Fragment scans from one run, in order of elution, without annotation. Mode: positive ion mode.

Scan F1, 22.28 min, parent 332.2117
[57.071:2.3] [59.050:1.7] [91.055:2.1] [98.985:41.0] [176.989:4.6] [180.864:2.0] [242.864:4.6] [258.878:4.2] [259.878:9.4] [260.875:30.3] [268.264:8.0] [269.267:20.5] [270.270:73.6] [271.273:7.2] [285.857:3.4] [286.854:9.6] [303.868:11.6] [304.865:37.3] [322.838:1.7] [332.213:100.0]

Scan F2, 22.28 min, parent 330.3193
[98.985:17.3] [258.877:5.4] [268.263:100.0] [269.267:69.0] [270.270:2.7] [302.867:6.9] [330.318:2.3]

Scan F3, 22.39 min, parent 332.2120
[57.071:1.9] [69.070:1.8] [91.055:2.4] [98.985:42.1] [100.989:1.9] [176.989:3.1] [180.864:2.6] [240.268:2.2] [241.867:1.7] [242.864:4.6] [256.131:1.9] [258.878:3.7] [259.878:9.5] [260.875:30.0] [268.263:7.3] [269.267:20.1] [270.270:72.5] [271.273:6.1] [285.857:2.8] [286.854:10.0] [302.868:2.2] [303.868:12.9] [304.865:33.7] [322.839:1.8] [332.212:100.0]

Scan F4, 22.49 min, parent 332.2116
[57.071:3.8] [98.985:41.9] [100.989:1.8] [104.107:1.7] [176.988:3.5] [180.864:2.2] [241.867:1.9] [242.864:5.3] [258.877:3.9] [259.878:10.2] [260.875:29.5] [268.264:9.2] [269.267:19.8] [270.270:70.6] [271.272:5.8] [285.857:3.6] [286.854:10.5] [302.867:2.9] [303.868:12.5] [304.865:35.4] [332.213:100.0]

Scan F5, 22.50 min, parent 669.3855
[57.070:2.2] [104.107:2.3] [589.331:13.6] [589.427:100.0] [590.430:17.5]

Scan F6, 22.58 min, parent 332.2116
[57.071:3.2] [66.881:2.5] [71.086:2.6] [91.055:1.9] [98.985:39.5] [100.989:1.7] [104.107:2.3] [176.989:3.6] [180.864:1.8] [240.269:2.0] [241.866:1.7] [242.863:5.0] [258.877:3.4] [259.878:9.9] [260.875:32.9] [268.263:7.5] [269.267:21.2] [270.270:75.1] [271.273:7.4] [285.856:3.4] [286.854:10.4] [302.868:3.2] [303.867:13.5] [304.864:38.5] [322.839:3.0] [332.212:100.0]

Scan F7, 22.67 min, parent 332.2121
[57.071:3.7] [71.086:1.7] [91.055:2.1] [98.985:38.7] [100.989:1.6] [104.107:2.7] [174.939:2.0] [176.989:3.7] [180.864:1.9] [240.268:1.7] [242.863:5.2] [258.877:3.6] [259.877:9.8] [260.875:31.9] [268.264:9.5] [269.267:20.4] [270.270:65.0] [271.273:6.4] [285.857:2.6] [286.854:8.4] [302.867:2.5] [303.868:12.3] [304.864:35.9] [332.212:100.0]

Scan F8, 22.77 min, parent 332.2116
[57.071:3.2] [67.017:2.2] [91.055:1.7] [98.985:39.5] [104.107:1.6] [176.990:4.2] [180.864:1.8] [240.268:1.6] [241.867:1.6] [242.864:4.3] [256.130:1.8] [258.877:3.7] [259.878:9.6] [260.875:29.4] [268.263:7.9] [269.267:20.7] [270.207:1.7] [270.270:70.4] [271.273:6.9] [285.856:2.8] [286.854:11.2] [302.867:2.6] [303.867:14.2] [304.865:35.6] [322.839:2.2] [332.212:100.0]

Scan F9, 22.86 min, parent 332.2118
[57.071:3.3] [71.086:1.9] [98.985:41.5] [100.989:2.0] [174.939:1.9] [176.989:3.7] [180.864:2.3] [241.867:1.7] [242.863:5.5] [258.878:3.2] [259.877:9.3] [260.875:33.8] [268.263:9.7] [269.267:20.1] [270.270:72.9] [271.273:7.8] [285.856:3.7] [286.854:12.9] [302.867:2.2] [303.867:12.4] [304.864:36.8] [322.839:1.9] [332.212:100.0]

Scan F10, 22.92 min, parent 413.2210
[59.050:4.3] [87.044:2.1] [189.016:2.5] [293.178:21.9] [301.141:8.6] [311.189:100.0] [312.193:6.8] [329.200:24.3] [330.205:2.7] [367.216:3.5]

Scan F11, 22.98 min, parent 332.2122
[57.071:3.4] [71.086:2.3] [81.070:2.2] [83.086:1.8] [91.055:1.9] [95.086:2.2] [97.101:1.7] [98.985:39.1] [100.989:1.7] [121.102:1.7] [176.990:3.4] [180.864:2.9] [240.268:2.0] [241.867:2.0] [242.863:5.6] [258.877:3.6] [259.878:11.0] [260.875:33.3] [268.263:8.6] [269.267:20.7] [270.270:77.6] [271.273:7.3] [285.856:4.6] [286.854:12.0] [302.867:2.3] [303.868:11.6] [304.865:39.7] [332.212:100.0]

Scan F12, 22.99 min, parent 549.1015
[86.097:6.9] [89.060:2.1] [104.108:4.4] [184.073:100.0] [185.077:40.0] [186.078:26.0] [315.129:6.4] [317.147:34.5] [318.149:7.7] [319.143:25.0] [320.144:12.2] [321.141:27.0] [335.156:15.3] [336.161:2.4] [337.153:12.7] [338.155:2.9] [339.151:13.6] [449.086:12.0] [465.083:4.8] [473.085:12.2] [490.105:2.5] [491.097:27.8] [492.097:2.8]

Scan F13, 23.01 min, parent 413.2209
[59.050:3.5] [189.016:3.2] [293.178:22.8] [301.141:8.3] [311.189:100.0] [312.192:7.6] [329.200:24.3] [367.216:3.8]

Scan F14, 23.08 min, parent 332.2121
[57.071:3.3] [71.086:1.8] [91.055:1.6] [98.985:36.2] [174.939:1.8] [176.938:1.6] [176.989:3.4] [180.864:2.3] [240.268:1.8] [242.863:5.3] [258.876:3.6] [259.878:10.6] [260.875:33.4] [268.264:8.8] [269.267:18.5] [270.270:68.2] [271.273:7.1] [285.855:3.8] [286.854:10.9] [302.866:2.9] [303.867:13.2] [304.865:41.7] [322.839:1.5] [332.212:100.0]

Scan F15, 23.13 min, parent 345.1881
[57.071:4.4] [69.071:2.2] [81.070:3.3] [83.086:3.1] [89.060:2.9] [95.086:3.0] [121.101:2.4] [135.117:2.4] [210.874:2.3] [229.104:2.7] [237.221:2.9] [255.157:6.7] [266.247:7.9] [272.874:2.5] [273.168:4.4] [276.869:2.5] [282.243:2.1] [283.246:9.3] [283.282:2.2] [284.258:100.0] [285.262:5.4] [287.147:4.4] [330.844:2.3] [345.184:92.8]

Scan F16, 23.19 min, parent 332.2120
[57.071:2.1] [67.033:2.9] [91.054:1.8] [98.985:44.5] [100.989:2.2] [176.989:3.5] [180.864:2.1] [240.269:2.2] [242.864:3.7] [258.877:4.2] [259.877:11.2] [260.875:33.0] [268.263:7.4] [269.267:21.5] [270.270:72.1] [271.273:6.3] [285.856:3.9] [286.854:10.6] [302.867:2.3] [303.867:13.7] [304.865:37.9] [322.839:1.6] [332.212:100.0]

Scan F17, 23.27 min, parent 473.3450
[57.071:0.8] [59.050:6.4] [67.055:0.7] [71.086:0.8] [73.029:0.7] [87.044:0.7] [89.060:1.7] [92.900:0.7] [95.086:0.9] [115.075:0.7] [117.091:1.2] [120.967:6.3] [133.086:1.0] [164.008:1.4] [184.073:1.3] [195.003:1.2] [220.937:0.9] [311.257:8.1] [338.803:1.0] [373.185:0.8] [413.206:4.0] [431.217:25.7] [473.346:100.0]

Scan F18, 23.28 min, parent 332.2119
[57.071:1.8] [91.054:1.8] [98.985:47.9] [100.989:1.8] [174.939:1.8] [176.938:1.9] [176.989:4.4] [180.864:2.0] [242.863:5.2] [256.130:2.1] [258.878:4.1] [259.877:9.4] [260.875:35.1] [268.264:9.0] [269.267:23.1] [270.270:78.3] [271.274:6.3] [285.856:4.1] [286.854:11.4] [302.867:2.8] [303.867:13.7] [304.865:42.1] [322.839:2.2] [332.212:100.0]

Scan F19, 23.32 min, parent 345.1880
[57.070:2.5] [81.070:2.9] [89.060:2.7] [95.086:2.8] [229.104:2.5] [255.156:6.8] [266.248:9.4] [270.875:2.9] [273.166:5.3] [276.867:2.5] [283.246:10.5] [284.258:96.7] [285.262:5.0] [287.147:5.5] [345.185:100.0]

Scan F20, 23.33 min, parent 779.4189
[78.925:1.4] [104.107:1.7] [153.965:1.7] [161.893:1.5] [171.894:1.5] [351.025:1.7] [480.321:1.8] [721.684:1.8] [779.414:100.0]

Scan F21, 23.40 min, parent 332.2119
[57.071:1.6] [67.021:3.1] [91.054:2.0] [98.985:38.3] [100.989:1.8] [176.989:3.3] [180.864:1.8] [241.867:1.8] [242.865:5.1] [258.877:3.9] [259.878:11.4] [260.875:35.3] [268.263:7.6] [269.267:21.0] [270.270:70.5] [271.273:7.7] [285.857:3.8] [286.854:12.1] [302.867:3.9] [303.868:14.8] [304.865:37.8] [322.839:1.7] [332.212:100.0]

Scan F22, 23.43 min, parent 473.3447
[59.050:4.8] [87.045:0.8] [89.060:1.2] [104.108:1.0] [120.966:4.4] [139.928:0.8] [164.008:2.0] [195.003:1.5] [220.937:1.4] [308.920:0.8] [311.257:9.2] [319.144:0.9] [336.809:0.9] [338.803:1.3] [362.783:1.2] [364.776:1.0] [373.183:1.9] [413.205:2.9] [431.218:27.1] [455.136:0.9] [473.345:100.0]

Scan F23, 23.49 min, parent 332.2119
[57.071:1.8] [66.962:3.3] [91.055:2.2] [98.985:40.5] [174.940:1.7] [176.989:3.8] [180.864:2.1] [241.866:2.0] [242.864:4.0] [258.876:3.7] [259.878:10.5] [260.875:29.9] [268.263:8.5] [269.267:20.5] [270.270:67.1] [271.272:6.7] [285.856:2.8] [286.854:9.4] [302.866:2.6] [303.867:13.0] [304.864:35.4] [322.838:2.3] [332.212:100.0]

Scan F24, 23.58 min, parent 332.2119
[91.055:2.0] [98.985:44.4] [100.989:2.4] [176.989:4.4] [180.864:1.7] [240.268:2.2] [241.868:1.7] [242.863:6.6] [258.877:4.4] [259.878:12.0] [260.875:35.2] [268.263:9.4] [269.267:21.4] [270.270:75.2] [271.272:8.1] [285.857:3.5] [286.854:12.3] [302.868:4.0] [303.868:12.5] [304.864:41.3] [322.838:2.2] [332.212:100.0]

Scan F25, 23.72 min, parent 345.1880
[57.071:6.4] [67.055:2.3] [67.074:3.5] [69.070:2.6] [71.086:3.2] [74.061:4.0] [81.070:3.6] [83.086:2.7] [85.102:2.7] [86.097:2.2] [89.060:2.7] [95.086:3.9] [97.101:2.4] [104.108:3.9] [118.086:2.4] [206.979:2.9] [212.979:11.9] [213.978:3.2] [229.105:2.4] [255.157:6.6] [266.247:6.8] [272.874:2.4] [273.168:3.8] [283.247:7.9] [284.258:83.6] [285.262:4.7] [287.146:6.3] [345.188:100.0]

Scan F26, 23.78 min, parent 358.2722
[57.071:5.9] [59.050:3.2] [71.086:4.3] [104.107:3.8] [168.036:2.7] [296.226:4.6] [296.295:100.0] [297.298:27.7] [313.200:2.9] [358.270:41.5]

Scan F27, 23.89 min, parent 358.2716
[57.071:4.6] [59.050:4.8] [67.055:6.7] [69.070:3.2] [71.086:3.5] [104.108:4.3] [109.102:2.7] [296.223:4.1] [296.295:100.0] [297.298:33.0] [302.868:2.9] [358.271:81.3]

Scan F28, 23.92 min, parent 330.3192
[98.985:18.1] [258.877:6.2] [268.263:100.0] [269.267:74.5] [270.270:3.3] [302.867:7.3] [330.319:2.7]

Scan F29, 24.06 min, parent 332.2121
[57.071:3.2] [71.086:2.0] [91.055:2.1] [95.086:1.7] [98.985:37.2] [100.988:2.0] [104.107:1.8] [174.939:1.7] [176.989:2.2] [240.268:1.7] [242.864:4.2] [258.878:3.3] [259.878:8.5] [260.875:27.6] [268.264:7.8] [269.267:20.3] [270.270:69.3] [271.273:7.6] [285.856:3.0] [286.854:9.9] [302.866:2.9] [303.867:11.1] [304.864:30.9] [322.838:2.3] [332.212:100.0]

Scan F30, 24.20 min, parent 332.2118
[57.071:2.8] [67.050:2.8] [71.086:1.6] [91.055:1.8] [98.985:39.0] [100.989:1.8] [174.939:2.1] [176.989:3.3] [180.863:1.9] [241.867:1.9] [242.864:4.8] [258.877:3.7] [259.878:10.9] [260.875:30.0] [268.263:8.1] [269.267:22.2] [270.270:69.1] [271.273:6.6] [285.856:3.6] [286.854:11.2] [302.867:2.4] [303.868:10.9] [304.865:37.4] [332.212:100.0]

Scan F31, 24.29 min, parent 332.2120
[57.071:2.2] [98.985:37.9] [100.989:1.8] [174.940:2.0] [176.989:3.9] [180.864:1.7] [240.269:2.2] [241.868:2.1] [242.863:5.4] [258.877:4.2] [259.878:11.2] [260.875:31.9] [268.263:8.4] [269.267:21.7] [270.270:70.2] [271.273:6.6] [285.856:3.5] [286.854:11.6] [302.866:2.9] [303.867:13.1] [304.865:38.9] [332.212:100.0]

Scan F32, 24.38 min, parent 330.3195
[98.985:18.2] [258.877:6.0] [268.264:100.0] [269.267:72.5] [270.269:3.0] [284.856:2.2] [302.867:8.2] [330.318:2.4]

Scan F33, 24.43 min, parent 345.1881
[57.071:4.0] [67.022:5.0] [69.071:3.1] [71.086:2.4] [83.086:2.9] [89.060:3.9] [95.086:3.2] [97.102:2.5] [109.102:3.2] [212.980:3.0] [255.157:6.3] [266.248:9.1] [270.877:2.4] [272.874:2.7] [273.167:4.8] [283.246:10.0] [284.258:95.3] [285.263:3.9] [287.147:6.4] [343.162:3.3] [345.185:100.0]

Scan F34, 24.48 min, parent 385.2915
[57.034:3.9] [57.071:3.0] [59.050:36.0] [60.082:5.9] [117.091:10.3] [276.870:7.4] [285.131:4.7] [324.326:89.5] [325.328:6.2] [385.293:100.0]

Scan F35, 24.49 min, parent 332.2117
[57.071:2.0] [91.055:1.6] [98.985:35.1] [100.989:1.8] [176.938:1.8] [176.989:3.3] [180.864:2.4] [242.864:5.0] [258.878:3.7] [259.878:10.6] [260.875:31.7] [268.263:8.8] [269.267:18.7] [270.270:73.8] [271.273:6.8] [285.856:4.7] [286.854:9.9] [302.867:1.8] [303.867:11.9] [304.865:38.3] [322.839:1.8] [332.212:100.0]

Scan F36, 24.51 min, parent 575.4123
[59.050:1.5] [60.921:1.2] [74.937:1.3] [82.955:1.2] [104.108:7.8] [333.899:1.6] [385.212:7.5] [465.792:1.6] [472.083:1.4] [575.414:100.0]

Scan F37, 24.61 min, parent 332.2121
[57.071:2.2] [91.055:2.4] [98.985:34.7] [176.989:3.6] [180.864:2.1] [240.268:1.8] [241.867:1.6] [242.864:5.0] [258.878:3.3] [259.878:10.6] [260.875:34.5] [268.264:7.4] [269.267:21.0] [270.270:63.8] [271.273:8.2] [285.857:3.6] [286.854:11.8] [302.867:3.3] [303.868:12.9] [304.865:40.2] [322.839:1.7] [332.212:100.0]

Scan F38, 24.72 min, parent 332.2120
[57.071:2.0] [91.055:1.7] [98.985:38.2] [100.989:1.8] [176.989:2.8] [180.864:2.2] [242.864:5.0] [258.877:3.8] [259.878:10.9] [260.875:34.6] [268.263:8.5] [269.267:19.1] [270.270:75.1] [271.273:7.2] [285.857:3.8] [286.854:11.5] [302.866:2.9] [303.867:14.3] [304.865:40.4] [322.839:1.8] [332.212:100.0]

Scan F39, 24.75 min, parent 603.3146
[80.001:1.0] [84.045:1.4] [104.107:15.0] [133.086:1.6] [419.040:1.4] [478.331:1.9] [483.365:2.5] [502.225:5.3] [520.239:1.8] [603.313:100.0]

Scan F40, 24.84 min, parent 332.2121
[57.071:1.7] [66.989:2.2] [91.055:1.6] [98.985:37.7] [100.989:1.9] [174.939:1.7] [176.989:2.6] [180.864:2.7] [240.268:1.9] [241.867:1.6] [242.864:5.2] [258.878:4.6] [259.878:12.0] [260.875:37.3] [268.263:9.2] [269.267:18.8] [270.270:70.4] [271.272:6.5] [285.857:3.9] [286.854:11.9] [302.867:3.3] [303.868:15.4] [304.865:45.8] [332.212:100.0]

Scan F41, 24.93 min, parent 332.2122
[57.071:1.5] [91.055:1.6] [98.985:37.8] [174.939:2.3] [176.989:3.5] [241.867:1.7] [242.864:5.4] [258.878:3.7] [259.878:11.9] [260.875:33.5] [268.263:8.0] [269.267:18.1] [270.270:71.0] [271.273:6.8] [285.857:3.4] [286.854:10.7] [302.867:2.6] [303.868:12.4] [304.865:40.9] [322.838:1.8] [332.212:100.0]

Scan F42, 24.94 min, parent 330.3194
[98.985:16.0] [258.877:5.9] [268.263:100.0] [269.267:67.0] [270.270:2.6] [284.856:2.3] [302.867:7.3] [330.318:2.7]

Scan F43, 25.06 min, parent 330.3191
[98.985:19.3] [258.877:7.6] [268.263:100.0] [269.267:75.8] [270.270:3.5] [284.855:2.4] [302.867:9.1] [330.318:3.0]

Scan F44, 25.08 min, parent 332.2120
[57.070:1.9] [67.033:3.5] [98.985:37.0] [100.989:2.3] [176.938:1.9] [176.989:2.3] [180.864:1.8] [240.269:1.7] [242.864:6.4] [256.130:2.0] [258.877:4.5] [259.878:10.4] [260.875:36.6] [268.263:8.2] [269.267:18.4] [270.270:68.5] [271.273:7.0] [285.856:4.0] [286.854:12.0] [302.867:2.9] [303.868:12.9] [304.865:40.4] [322.839:2.0] [332.213:100.0]

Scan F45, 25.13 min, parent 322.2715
[57.071:1.7] [59.050:3.9] [66.964:3.7] [66.968:2.1] [79.075:0.8] [81.070:1.0] [95.086:1.2] [109.101:1.1] [158.003:0.7] [185.975:0.9] [232.835:4.4] [246.911:1.1] [250.845:1.6] [250.884:0.9] [254.882:3.9] [262.214:12.2] [269.893:5.7] [276.826:1.4] [287.099:1.1] [289.114:3.0] [292.840:1.1] [293.840:7.7] [294.836:30.7] [294.869:1.3] [298.872:3.0] [307.123:1.1] [311.907:0.9] [322.272:100.0]

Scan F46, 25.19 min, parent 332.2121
[57.070:2.1] [91.055:1.7] [98.985:40.2] [100.989:1.8] [176.989:3.4] [180.864:2.4] [241.867:2.1] [242.863:6.2] [258.877:4.8] [259.878:12.9] [260.875:40.1] [268.263:8.5] [269.267:20.5] [270.270:73.0] [271.273:7.8] [285.856:4.8] [286.854:12.1] [302.866:4.2] [303.868:16.3] [304.865:46.4] [322.839:2.1] [332.212:100.0]

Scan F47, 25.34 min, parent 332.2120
[57.071:2.1] [71.086:2.0] [91.055:1.7] [98.985:34.1] [100.989:1.6] [176.989:3.0] [180.864:2.4] [240.269:1.8] [241.867:2.0] [242.864:4.1] [258.877:3.8] [259.878:12.6] [260.875:35.9] [268.264:8.8] [269.267:19.8] [270.270:73.0] [271.273:7.0] [285.857:4.8] [286.854:12.3] [302.868:3.9] [303.867:13.7] [304.865:41.5] [322.838:1.7] [332.213:100.0]

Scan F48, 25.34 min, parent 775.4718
[55.075:2.7] [57.035:2.8] [59.050:12.4] [71.086:6.0] [101.060:4.9] [104.108:3.7] [134.868:2.7] [172.098:3.8] [176.091:42.7] [190.107:100.0] [326.342:4.9] [450.137:87.2] [571.303:3.4] [678.475:4.0]

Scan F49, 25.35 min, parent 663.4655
[89.061:2.4] [90.977:1.5] [398.384:1.3] [441.346:1.5] [614.387:1.4] [663.464:100.0]

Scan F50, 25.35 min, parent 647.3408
[89.060:3.6] [104.107:4.9] [133.087:2.3] [192.952:2.3] [275.936:2.1] [340.384:2.2] [341.829:2.1] [350.342:4.9] [397.763:2.3] [501.286:2.2] [573.089:2.3] [647.339:100.0]

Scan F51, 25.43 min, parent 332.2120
[57.071:2.3] [74.061:3.3] [91.055:1.7] [98.985:28.3] [100.989:1.6] [176.989:2.4] [180.864:2.2] [241.867:1.5] [242.864:4.0] [258.877:4.4] [259.878:11.5] [260.875:34.0] [268.264:7.4] [269.267:18.9] [270.270:65.1] [271.272:5.6] [285.855:3.7] [286.854:10.7] [302.867:3.5] [303.867:12.9] [304.865:35.9] [322.838:1.9] [332.212:100.0]

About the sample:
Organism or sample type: Bathymodiolus gladius
Acquired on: Q Exactive
Preparation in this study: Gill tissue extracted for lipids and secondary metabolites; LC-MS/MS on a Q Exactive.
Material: gill tissue
Data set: Bathymodiolus comp
